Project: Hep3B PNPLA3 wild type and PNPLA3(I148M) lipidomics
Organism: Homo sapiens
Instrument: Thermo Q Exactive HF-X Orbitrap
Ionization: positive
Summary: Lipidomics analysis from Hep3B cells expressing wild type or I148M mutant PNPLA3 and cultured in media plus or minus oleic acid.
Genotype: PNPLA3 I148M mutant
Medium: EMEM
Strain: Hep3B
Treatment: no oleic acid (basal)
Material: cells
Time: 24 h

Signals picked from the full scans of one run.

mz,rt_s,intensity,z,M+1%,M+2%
966.8119,1191,7.0e5,1,69,-
725.6071,1191,7.0e5,-,-,-
226.9510,1191,6.0e5,-,-,-
570.4574,1192,1.9e6,-,-,-
986.8171,1192,1.4e6,-,-,-
556.4414,1192,1.3e6,-,-,-
869.6878,1192,7.8e5,-,-,-
680.6372,1192,4.9e5,-,-,-
903.7394,1193,4.9e6,1,52,-
723.6014,1193,4.7e6,-,-,-
889.7251,1193,3.1e6,1,57,-
893.6984,1193,3.1e6,1,69,24
915.7398,1193,2.2e6,1,48,33
987.8193,1193,1.5e6,-,-,-
787.6766,1193,1.3e6,1,53,-
914.8134,1193,9.2e5,1,62,-
905.6991,1193,7.7e5,-,-,-
931.7147,1193,6.5e5,-,-,-
942.7592,1193,6.4e5,-,-,-
856.7456,1193,6.0e5,-,-,-
928.7957,1193,2.8e6,1,71,43
863.7095,1193,1.2e6,-,-,-
726.6907,1193,1.0e6,-,-,-
955.8142,1193,8.4e5,-,-,-
716.5512,1193,5.1e5,-,-,-
977.7567,1194,3.3e6,1,53,28
960.8009,1194,2.8e6,-,-,-
1050.8477,1194,9.3e5,-,-,-
993.7299,1194,8.9e5,-,-,-
995.7402,1194,8.3e5,-,-,-
637.6241,1194,8.3e5,-,-,-
627.5338,1194,7.5e5,-,-,-
1423.0357,1195,5.5e6,1,82,41
969.7295,1195,4.8e6,1,83,29
1449.0506,1195,3.2e6,1,86,49
1004.8265,1195,2.7e6,1,70,27
589.5177,1195,1.6e6,-,-,-
1397.0211,1195,1.4e6,1,69,-
704.6299,1195,1.3e6,-,-,-
855.7407,1195,1.1e6,-,-,-
1406.0133,1195,7.7e5,-,-,-
420.3180,1195,6.5e5,-,-,-
1477.0711,1195,6.4e5,-,-,-
603.5336,1196,2.8e6,1,46,-
840.7127,1196,2.6e6,-,-,-
989.8292,1196,1.3e6,-,-,-
991.8505,1196,8.8e5,-,-,-
964.8268,1197,3.9e6,1,68,-
914.6488,1197,3.4e6,-,-,-
931.0327,1197,3.3e6,-,-,-
1853.5544,1197,3.2e6,1,105,-
1765.5207,1197,2.5e6,1,83,-
1739.5040,1197,2.4e6,1,146,89
932.0504,1197,2.4e6,-,-,-
915.6353,1197,1.9e6,-,-,-
864.7658,1197,1.8e6,-,-,-
855.6834,1197,1.5e6,-,-,-
590.5211,1197,1.3e6,-,-,-
615.4859,1197,6.6e5,-,-,-
202.1802,1197,5.7e5,-,-,-
563.5027,1198,4.2e6,1,32,-
905.7561,1198,3.9e6,1,48,-
649.5183,1198,3.3e6,1,36,-
535.4711,1198,3.0e6,1,49,-
815.7827,1198,2.6e6,-,-,-
214.3656,1198,2.5e6,-,-,-
561.4870,1198,2.0e6,-,-,-
230.6985,1198,1.4e6,-,-,-
302.7920,1198,1.2e6,-,-,-
701.5821,1198,1.2e6,-,-,-
230.9428,1198,1.1e6,-,-,-
1652.4755,1198,8.0e5,-,-,-
1001.8983,1198,7.2e5,-,-,-
1625.4582,1198,7.2e5,-,-,-
1714.4916,1199,5.0e6,1,58,25
1713.4901,1199,2.9e6,-,-,-
230.6917,1199,1.7e6,-,-,-
540.4466,1199,1.7e6,-,-,-
1663.4689,1199,1.5e6,1,54,-
438.3784,1199,1.4e6,-,-,-
1880.5708,1199,1.1e6,-,-,-
290.2684,1199,9.7e5,-,-,-
1637.4600,1199,8.7e5,-,-,-
623.5029,1200,6.6e6,1,54,-
1775.5071,1200,4.8e6,1,133,-
509.4560,1200,2.2e6,1,40,-
1687.4760,1200,2.1e6,1,143,-
787.6772,1200,2.0e6,1,58,-
1751.5059,1200,1.9e6,1,115,-
1808.4861,1200,1.5e6,-,-,-
1719.4464,1200,1.3e6,-,-,-
224.1880,1200,1.3e6,-,-,-
829.6675,1200,1.3e6,-,-,-
224.4392,1200,9.9e5,-,-,-
953.8004,1200,4.5e6,-,-,-
879.7411,1200,3.9e6,1,68,-
537.4870,1200,2.5e6,1,43,-
313.3210,1200,1.7e6,-,-,-
1726.4922,1200,1.2e6,-,-,-
1027.9101,1200,8.2e5,-,-,-
